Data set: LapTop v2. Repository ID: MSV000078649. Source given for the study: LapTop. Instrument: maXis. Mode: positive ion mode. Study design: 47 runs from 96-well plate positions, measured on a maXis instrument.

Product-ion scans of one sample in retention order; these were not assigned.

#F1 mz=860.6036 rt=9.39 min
226.952|21;320.872|8;401.941|9;616.093|8;792.592|100;793.598|69;793.837|8;794.592|17;857.669|41;858.660|19

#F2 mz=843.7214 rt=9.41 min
226.952|13;265.959|9;433.344|100;434.346|30;435.355|13;451.355|10;756.520|10;839.651|7;840.664|14;841.630|9

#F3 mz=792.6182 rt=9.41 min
158.965|16;176.857|15;226.952|40;376.312|15;482.301|14;756.524|87;757.029|100;757.529|36;758.041|26;758.498|17

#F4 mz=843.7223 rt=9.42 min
129.989|10;226.953|14;265.965|10;433.343|100;434.348|46;451.351|15;452.364|10;839.658|13;840.654|24;841.593|10

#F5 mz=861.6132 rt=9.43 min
226.952|19;792.593|100;793.598|61;794.591|22;794.625|24;857.595|21;857.664|28;858.672|50;859.571|28;861.616|30

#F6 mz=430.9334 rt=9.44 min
156.983|11;158.964|48;159.113|11;226.951|100;227.956|12;290.935|12;294.935|11;362.929|11;365.141|21;429.322|16

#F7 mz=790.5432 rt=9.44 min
265.961|14;363.922|13;379.907|12;430.910|23;756.533|100;757.025|35;757.534|48;758.029|26;787.546|17;788.587|12

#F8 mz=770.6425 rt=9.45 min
226.951|100;265.966|19;362.927|29;364.921|18;430.917|26;498.906|22;566.889|15;637.471|13;736.493|13;769.041|15

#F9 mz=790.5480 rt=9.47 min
226.952|50;265.961|23;362.927|22;430.913|39;756.528|100;757.031|99;757.531|77;758.530|29;786.563|29;788.558|21

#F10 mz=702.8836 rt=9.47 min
158.964|73;226.953|100;313.901|10;362.924|21;375.209|13;429.318|12;430.912|12;431.180|10;480.218|11;669.942|11

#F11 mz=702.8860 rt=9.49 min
129.987|18;158.965|61;226.951|100;265.965|12;269.185|12;273.170|12;362.925|40;430.912|27;658.059|13;659.488|13

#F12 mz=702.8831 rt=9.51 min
90.978|7;129.988|7;131.998|7;158.963|36;159.964|9;226.951|100;229.054|7;362.928|16;417.251|10;430.978|7

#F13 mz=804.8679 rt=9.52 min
158.965|26;197.977|21;226.952|100;265.962|23;362.922|31;430.916|38;469.920|36;498.904|22;771.029|20;802.582|26

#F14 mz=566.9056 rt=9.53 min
90.979|17;158.965|67;158.995|15;205.183|15;211.781|14;226.954|100;228.949|15;282.275|15;429.217|14;564.647|14

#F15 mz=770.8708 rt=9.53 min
158.965|51;226.952|100;227.956|11;250.253|9;262.255|18;294.937|15;362.929|23;430.915|20;431.918|8;498.909|14

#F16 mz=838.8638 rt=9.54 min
226.952|92;294.940|32;362.927|82;430.915|100;431.921|12;498.900|28;566.886|48;567.899|12;634.877|24;702.865|14

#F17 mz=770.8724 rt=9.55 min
158.964|15;226.952|100;262.253|15;294.937|8;362.926|65;430.913|65;498.897|16;566.892|15;590.554|9;702.858|8

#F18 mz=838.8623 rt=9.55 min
158.967|19;226.951|100;294.934|15;362.925|60;363.931|12;430.913|66;431.919|13;566.886|34;634.882|14;702.862|18

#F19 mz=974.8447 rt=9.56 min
150.823|7;158.964|31;226.951|100;265.961|10;294.940|9;362.923|31;430.912|28;498.899|15;566.892|13;694.819|8

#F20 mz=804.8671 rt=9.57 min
158.965|34;226.953|100;265.956|16;294.933|33;362.920|69;401.937|17;430.909|26;498.923|18;569.994|17;801.599|17

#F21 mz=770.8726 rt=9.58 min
98.016|4;158.964|37;217.077|5;226.951|100;227.952|5;228.954|4;262.254|4;286.987|4;362.925|15;430.915|11

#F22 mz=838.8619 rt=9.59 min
90.974|5;158.964|40;226.953|100;228.959|5;294.940|5;362.925|23;430.913|19;431.916|7;498.906|7;707.361|4

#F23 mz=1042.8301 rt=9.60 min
158.964|24;226.951|100;287.001|6;294.941|16;362.925|36;430.911|38;498.901|14;499.916|6;566.885|9;634.878|12

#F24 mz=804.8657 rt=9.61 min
158.966|20;226.953|100;294.940|14;362.924|42;430.916|40;469.928|18;498.901|30;566.888|31;634.873|17;702.864|14

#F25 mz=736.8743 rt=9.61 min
158.964|52;226.952|100;265.965|19;294.940|9;362.926|27;362.989|9;430.912|42;498.900|19;566.888|24;634.875|14

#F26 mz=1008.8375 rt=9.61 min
226.951|100;294.938|21;362.928|66;401.977|18;430.914|59;469.934|25;498.891|32;566.888|27;906.808|28;938.456|18

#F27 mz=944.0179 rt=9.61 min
158.964|33;226.952|100;227.956|12;265.966|11;286.986|20;294.940|15;362.928|58;430.916|43;498.903|16;634.859|13

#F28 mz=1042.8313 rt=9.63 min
226.952|81;362.924|44;430.913|100;498.899|47;566.887|45;634.878|31;702.860|25;770.846|25;838.840|31;906.822|22

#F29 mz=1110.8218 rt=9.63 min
158.967|38;226.951|98;362.924|58;430.914|81;498.900|38;566.886|100;634.877|63;702.861|47;770.850|34;838.837|52

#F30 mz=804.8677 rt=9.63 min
158.964|20;226.952|100;265.958|9;294.940|9;362.927|36;430.914|45;498.906|27;566.885|26;702.859|13;770.844|20

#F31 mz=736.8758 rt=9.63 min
158.965|9;226.951|100;227.955|7;294.939|10;362.926|40;430.915|22;498.897|15;566.888|7;634.880|17;702.862|7

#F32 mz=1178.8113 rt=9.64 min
158.964|20;226.952|100;430.913|57;566.889|26;634.879|26;702.866|20;770.845|30;906.823|26;974.812|40;1110.783|21

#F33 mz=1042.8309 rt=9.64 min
158.964|36;226.951|100;286.989|7;294.940|11;362.928|31;430.913|32;498.901|9;566.883|14;634.881|7;702.878|7

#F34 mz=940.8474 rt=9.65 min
226.952|100;294.940|14;362.927|35;430.914|46;498.902|26;566.883|23;634.875|15;702.860|35;770.846|13;838.832|16

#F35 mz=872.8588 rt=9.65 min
158.964|31;226.952|100;362.926|35;430.914|58;431.913|18;469.926|17;498.902|33;566.886|44;634.885|19;702.857|20

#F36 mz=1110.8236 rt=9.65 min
226.950|100;362.927|38;430.913|95;566.888|58;567.880|17;634.866|39;702.865|35;770.848|23;838.829|29;906.831|21

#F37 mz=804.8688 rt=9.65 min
158.964|31;226.951|100;294.939|22;309.281|12;362.927|58;363.935|22;430.911|65;498.896|22;566.888|42;702.862|16

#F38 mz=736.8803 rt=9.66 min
158.965|22;226.951|100;294.940|16;362.926|42;362.967|11;430.914|41;498.908|14;566.894|13;634.878|26;634.922|13

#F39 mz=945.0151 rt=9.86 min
273.147|75;463.763|68;488.287|96;581.982|68;677.219|100;750.391|67;800.147|68;818.317|75;826.918|85;881.545|84

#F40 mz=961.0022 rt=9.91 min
366.023|70;396.351|77;441.936|88;471.459|79;480.161|73;602.120|94;669.972|74;825.454|80;858.248|99;957.979|100

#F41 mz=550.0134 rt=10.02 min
95.009|18;113.964|20;115.962|89;117.962|18;167.979|15;509.004|49;518.000|15;527.006|100;527.502|20;528.504|15
